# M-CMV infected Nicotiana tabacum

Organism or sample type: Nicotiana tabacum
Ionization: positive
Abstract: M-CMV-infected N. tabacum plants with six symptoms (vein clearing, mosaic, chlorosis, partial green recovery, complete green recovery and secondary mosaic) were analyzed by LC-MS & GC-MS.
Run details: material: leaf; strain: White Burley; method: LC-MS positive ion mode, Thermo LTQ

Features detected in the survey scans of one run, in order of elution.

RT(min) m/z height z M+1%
5.50 799.8 2.6e5 1 49
5.51 794.5 1.2e5 1 62
5.51 542.5 9.3e4 - -
5.51 745.7 7.7e4 1 47
5.52 379.2 2.3e5 1 17
5.52 637.5 1.0e5 - -
5.52 655.4 9.4e4 1 26
5.52 318.3 6.7e4 - -
5.52 659.6 6.2e4 1 51
5.53 780.7 1.8e5 1 43
5.53 289.3 1.5e5 - -
5.53 329.5 9.9e4 - -
5.53 271.2 9.0e4 - -
5.53 324.3 8.2e4 - -
5.53 677.6 6.8e4 1 55
5.53 723.7 6.3e4 1 53
5.55 520.6 7.6e4 1 37
5.55 769.8 1.1e6 1 46
5.55 764.4 1.0e6 1 44
5.55 758.7 5.0e5 1 44
5.55 585.7 8.0e4 1 44
5.57 316.2 1.5e5 1 24
5.58 716.6 6.9e4 - -
5.58 325.4 2.0e5 1 18
5.58 320.2 1.4e5 - -
5.59 908.7 9.3e4 - -
5.60 758.1 6.9e4 - -
5.60 759.2 6.7e4 - -
5.61 885.7 2.9e5 1 61
5.61 332.2 1.3e5 1 21
5.62 907.7 1.6e5 - -
5.62 308.0 6.2e4 - -
5.63 496.6 1.3e5 1 28
5.63 518.5 8.0e4 1 37
5.65 953.9 1.1e5 - -
5.65 613.8 7.0e4 - -
5.66 954.5 6.9e5 1 52
5.66 444.3 1.6e5 1 33
5.66 959.9 2.9e6 1 47
5.66 372.3 7.0e4 - -
